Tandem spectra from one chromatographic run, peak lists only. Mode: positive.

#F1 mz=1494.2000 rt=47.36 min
major, over 30%	746.6699 747.6694 748.6602
moderate, 5 to 30%	720.6651 734.6228 760.6427 761.6663 762.6606 774.6434 930.7255 931.7064 1435.2135
minor, up to 5%	718.7094 719.6198 721.6982 732.6343 733.6422 745.8138 749.6278 750.6139 773.6719 775.6541 776.6201 832.8336 871.7483 929.7285

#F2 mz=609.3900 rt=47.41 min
major, over 30%	441.2056 496.2646 497.2678
moderate, 5 to 30%	384.1411 439.1989 440.2030 495.2586 553.3298
minor, up to 5%	328.0809 335.1583 355.0659 383.1388 385.1422 551.2980 552.3281

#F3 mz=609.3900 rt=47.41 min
major, over 30%	355.0945 553.3593
moderate, 5 to 30%	497.3026 552.3973
minor, up to 5%	221.0658 267.0085 281.0436 371.1014 496.3141 551.4108 553.9796 577.1409 593.1525

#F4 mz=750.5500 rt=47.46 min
major, over 30%	184.0717 185.0750
moderate, 5 to 30%	186.0764 187.0797 266.2807 361.2734 364.2572 387.2853
minor, up to 5%	111.0109 125.0018 223.0873 277.0614 439.1831 619.7701

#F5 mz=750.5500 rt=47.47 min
major, over 30%	184.0403 364.2656 387.2827 390.2846 392.2931 732.6000
moderate, 5 to 30%	185.0336 186.0601 359.2660 361.2453 365.1385 609.5742
minor, up to 5%	187.0404 266.2825 366.4396 510.4182 663.4717

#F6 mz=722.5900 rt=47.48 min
major, over 30%	184.0203 185.0017 663.4677
moderate, 5 to 30%	186.0089
minor, up to 5%	359.3181 364.2329 607.4744 664.3566 704.5401 705.5079

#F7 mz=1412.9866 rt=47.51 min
major, over 30%	692.7098 693.7046 720.8176 721.6827 876.7435
moderate, 5 to 30%	690.7120 691.8333 722.7125 735.5852 847.9481 903.8190 1354.1526
minor, up to 5%	694.7786

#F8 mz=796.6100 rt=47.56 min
major, over 30%	184.0115
moderate, 5 to 30%	185.0075 655.5919 736.5352 737.5582
minor, up to 5%	185.9893 482.4862 509.3942 526.3336 527.3828 528.3718 613.5796

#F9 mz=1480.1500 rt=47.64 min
major, over 30%	720.6261 734.5973 746.6371 760.6206
moderate, 5 to 30%	718.6340 719.6475 733.5922 747.5997 748.6422 761.5820 762.6007 774.6311 943.6996 1421.1631
minor, up to 5%	721.6079 732.6078 735.6495 745.6358 759.7484 775.5795 805.7775 831.6755 884.7100 903.6809 917.6619 929.7087

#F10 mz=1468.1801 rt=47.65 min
major, over 30%	720.6346 721.6285 722.6183 746.6485 747.6394 748.6393
moderate, 5 to 30%	734.6335 735.6469 736.6519 760.6223 761.6495 762.6346 904.7402 905.7023 930.7200 931.7426 1409.1691
minor, up to 5%	719.5907 723.5627 734.0119 749.6288 750.5753 806.8308 832.8108 833.6942 845.7035 871.7054 903.7310 929.7260 1408.2482

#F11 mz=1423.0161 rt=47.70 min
major, over 30%	703.6846 718.7562 719.7178 720.6191 903.1521 903.7651
moderate, 5 to 30%	675.9736 679.6169 685.9575 691.6277 705.2369 705.8688 717.7889 722.9844 735.3765 745.7249 747.5784 748.8330 790.7686 886.8123 901.6287 929.8401 1364.1910 1387.0712
minor, up to 5%	676.7048 746.7617 788.9071 904.5476 905.2423

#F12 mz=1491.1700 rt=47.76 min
major, over 30%	744.6335 745.6418 746.6501 747.6443
moderate, 5 to 30%	718.6162 719.6158 720.6491 721.6870 758.6132 759.6498 760.6431 761.6639 770.6286 771.6500 772.6697 773.6539 927.7006 928.6829 1432.2695
minor, up to 5%	732.7140 733.6683 748.5148 785.6976 786.7281 787.7332 831.7632 832.8357 929.7400 930.6648

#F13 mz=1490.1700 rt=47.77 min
major, over 30%	744.6229 746.6372
moderate, 5 to 30%	718.5934 720.6282 758.6410 760.6584 770.6520 772.6500 927.7614 929.7081 1431.1716
minor, up to 5%	732.6876 745.7014 747.5107 784.6639 786.6991 829.7811

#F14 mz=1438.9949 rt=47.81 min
major, over 30%	718.7007 719.6466 720.6371 721.6970
moderate, 5 to 30%	692.7225 693.7048 732.7800 733.6663 734.7245 735.7045 746.7487 901.9554 902.7491 1380.2200
minor, up to 5%	480.3258 722.8707 747.7703 760.8761 761.7388 792.6643 843.6041 876.2056 903.7639 930.8066

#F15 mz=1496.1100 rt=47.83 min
major, over 30%	184.0717
moderate, 5 to 30%	124.9998 153.0438 185.0751 186.0759 204.9959 206.8545 551.2994 552.3096 624.4764 764.8276 889.2458 897.0692 1061.2839 1197.6940 1284.5757 1295.5752 1315.3762
minor, up to 5%	104.9683 115.9023 138.0775 222.9049 264.7621 301.2064 318.2244 568.1992 606.5475

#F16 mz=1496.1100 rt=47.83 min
major, over 30%	747.6400 748.7183 749.6606 750.7216
moderate, 5 to 30%	720.8354 721.7222 722.6666 734.7756 735.7947 736.7476 746.5936 760.7970 761.6777 762.7351 763.7308 774.7533 775.6787 776.7353 931.6693 932.8530 933.7589 1437.2527
minor, up to 5%	723.6360 751.7369 764.6722 773.5385 777.8193 789.6340 790.8734 834.7775 905.8942 930.2094 944.7644 958.9453 959.8340 1436.5784

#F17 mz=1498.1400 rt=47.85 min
major, over 30%	722.7776 736.7133 748.7244 749.8066 750.7065 751.7531 761.8954 762.7134 776.7477 777.6393 794.7346 977.7667 978.7424 1438.1252
moderate, 5 to 30%	550.2297 703.7254 704.7097 720.6630 723.8444 724.6284 747.8582 763.6571 766.5909 767.3611 774.7228 775.6329 795.8458 806.7623 808.8486 809.8513 865.6373 919.7705 932.7659 934.7610 1044.9019 1352.6812

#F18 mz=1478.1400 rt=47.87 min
major, over 30%	718.6194 732.6392 746.6267 760.6265
moderate, 5 to 30%	706.4885 720.5256 734.6655 744.6793 747.5504 758.6829 772.6952 774.6445 915.6866 1419.1901
minor, up to 5%	478.3178 504.4388 692.6528 730.6736 733.6003 745.7192 748.7650 761.5067 762.5059 773.8336 803.7068 884.7128 929.8165 941.8444 943.0518 943.8347 956.8024 957.8950

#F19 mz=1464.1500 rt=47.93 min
major, over 30%	718.6500 720.6335 744.6317 746.6581
moderate, 5 to 30%	732.6505 758.7003 760.7257 901.7161 1405.2393
minor, up to 5%	717.7603 719.6986 721.2368 734.7123 745.5817 747.3274 748.6836 803.8196 868.6820 870.8004 903.7831 927.7245 929.8112

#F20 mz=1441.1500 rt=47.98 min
major, over 30%	720.6208 721.6314
moderate, 5 to 30%	734.6660 735.6440 903.7314 904.7616 1382.1924
minor, up to 5%	722.6229 723.6392 805.6770 806.7654 845.6677

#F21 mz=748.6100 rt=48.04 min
major, over 30%	184.0720
moderate, 5 to 30%	185.0755 186.0763
minor, up to 5%	124.9988

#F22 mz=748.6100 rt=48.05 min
major, over 30%	184.0616 185.0378
moderate, 5 to 30%	186.0467 364.2661
minor, up to 5%	385.2981

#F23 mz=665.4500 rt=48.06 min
major, over 30%	440.2025 441.2054 496.2644 497.2673
moderate, 5 to 30%	384.1407 385.1422 439.1987 495.2602 552.3282 553.3306
minor, up to 5%	383.1371 551.3112

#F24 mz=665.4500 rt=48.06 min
major, over 30%	609.4120
moderate, 5 to 30%	552.3832 553.3785 608.4955
minor, up to 5%	607.5278 610.1956

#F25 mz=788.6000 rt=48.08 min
major, over 30%	184.0180 603.5564
moderate, 5 to 30%	184.9962 186.0306
minor, up to 5%	523.4639 604.1603 647.6282 729.3636

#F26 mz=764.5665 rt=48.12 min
major, over 30%	102.1270 184.0717
moderate, 5 to 30%	185.0754 186.0766 387.2863
minor, up to 5%	224.7636 226.2856 259.7130 289.6963 296.3015 302.1214 306.7849 329.9209 336.1019 349.0928 431.6832 504.2795 588.8268 743.8061

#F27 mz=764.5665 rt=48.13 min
major, over 30%	184.0395 378.2734 387.3212 623.5543
moderate, 5 to 30%	185.0535 186.1970 379.1819 392.2882 404.2928 406.3555 579.5511 663.5829 746.5624
minor, up to 5%	280.2050 339.3747 359.3244 361.1898 380.3931 385.4203 386.4297 426.2677 478.5223 510.4050 578.6798 624.4351 627.7669 631.6142 705.4364 721.6087 729.3472

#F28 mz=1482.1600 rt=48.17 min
major, over 30%	720.6317 721.6403 722.6214 747.6865 760.6194 761.6464 762.6506
moderate, 5 to 30%	734.6740 735.6482 736.6302 746.6759 748.6754 774.6774 775.6604 776.6603 944.7878 945.7007 1423.2910
minor, up to 5%	719.5918 749.6945 750.7311 763.7838 806.0891 845.7628 846.9292 886.6737 904.9178 905.8951 917.7672 918.7435 919.7776 931.8317 943.6656 1422.2449

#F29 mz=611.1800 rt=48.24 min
major, over 30%	285.0073 355.0666 356.0671
moderate, 5 to 30%	91.0566 149.0435 167.0540 221.0824 222.0831 239.0926 240.0936 281.0489 282.0492 286.0073 299.0591 300.0597 401.9816 416.0334 418.9908 419.9914
minor, up to 5%	150.0429 225.0416 226.0426 266.9954 267.9986 268.9758 269.9751 344.9727 345.9735 373.0792 374.0775 400.9808 415.0332 490.0517 497.2705 498.2685 555.3962

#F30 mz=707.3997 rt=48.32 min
major, over 30%	184.0245 351.3323 690.3256
moderate, 5 to 30%	185.0236 322.0057 333.3497
minor, up to 5%	185.9937 237.2691 266.2348 368.4215 561.4951 566.5609 583.5735 587.5906 609.6127 688.8187 691.0743

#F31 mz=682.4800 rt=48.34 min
major, over 30%	264.2931 502.4677 562.5374 584.5327
moderate, 5 to 30%	279.2685 311.3596 441.2830 442.3395 520.5987 536.6970 626.5001 664.6138 665.5677 673.7834
minor, up to 5%	221.2227 239.1696 252.2716 265.0891 266.3350 280.2978 283.3120 288.2859 299.0243 378.8055 383.3359 395.3344 418.6891 490.5373 503.3390 538.2715 544.6738 558.5974 577.6669 621.0811 650.7175 666.7800

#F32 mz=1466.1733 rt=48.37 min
major, over 30%	720.6475 746.6686
moderate, 5 to 30%	734.6619 747.6441 760.6655 903.6511 929.7974 1407.1436
minor, up to 5%	718.7184 719.6741 721.6104 722.5656 744.6902 746.0367 748.6600 805.7605 831.7908 870.7271

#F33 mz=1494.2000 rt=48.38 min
major, over 30%	746.6210 747.6431 748.6406
moderate, 5 to 30%	720.6874 721.7155 722.7704 734.5836 760.6107 761.7177 762.6593 772.6300 773.7166 774.6397 930.7599 931.7798 1435.1633
minor, up to 5%	732.5776 787.7212 788.7635 832.8281 871.7297 929.7697

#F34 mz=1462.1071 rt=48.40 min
major, over 30%	718.6688 744.6707 746.6308
moderate, 5 to 30%	716.6419 720.7372 730.6198 732.7212 742.6050 758.7736 760.6609 772.5679 927.7207 1403.1621
minor, up to 5%	482.4757 692.6014 693.5716 703.9186 719.7336 745.6293 756.7188 767.8311 770.7603 829.7529 842.4993 873.8143 883.6248 885.8671 898.3726 899.7394 901.7828 925.8439 929.5977 939.6757 943.8713 953.5099 955.8044

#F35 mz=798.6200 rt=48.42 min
major, over 30%	184.0465
moderate, 5 to 30%	185.0022 657.6152 755.5625
minor, up to 5%	186.0409 414.3089 459.2800 664.5252 675.5921 739.5556

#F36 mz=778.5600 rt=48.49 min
major, over 30%	637.5859
moderate, 5 to 30%	364.2766 386.2907 387.3062 389.3275 390.3009 392.3069 393.3037 394.3074 418.3061 760.6130
minor, up to 5%	361.2676 385.2834 391.3347 415.3311 638.2702

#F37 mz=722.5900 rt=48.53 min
major, over 30%	184.0720
moderate, 5 to 30%	185.0756 186.0763
minor, up to 5%	124.9988

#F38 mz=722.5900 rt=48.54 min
major, over 30%	184.0157 185.0165
moderate, 5 to 30%	186.0274 663.4797
minor, up to 5%	364.2489 705.6033

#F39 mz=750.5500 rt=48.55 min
major, over 30%	184.0323 364.2667 387.2939 390.2996 392.2618 732.5550
moderate, 5 to 30%	185.0543 186.0492 359.2693 361.2673 609.5594 707.5280
minor, up to 5%	187.0504 266.2734 365.2812 366.3245 386.3636 392.8785 412.3513 627.6564 733.2460

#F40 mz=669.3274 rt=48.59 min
major, over 30%	295.2307 613.4531 652.2141
moderate, 5 to 30%	277.2278 339.9704 557.3365
minor, up to 5%	283.1913 311.2256 382.3697 612.4413 650.5512

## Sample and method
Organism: Homo sapiens
Mass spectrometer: LTQ Orbitrap Velos
Preparation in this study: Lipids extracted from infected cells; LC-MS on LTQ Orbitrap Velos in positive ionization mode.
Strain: 2B4
Dose: MOI 5
Treatment: icSARS-CoV delta ORF6 mutant infection
Time: 72 h post-infection
Method: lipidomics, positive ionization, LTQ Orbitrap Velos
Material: cells
Study: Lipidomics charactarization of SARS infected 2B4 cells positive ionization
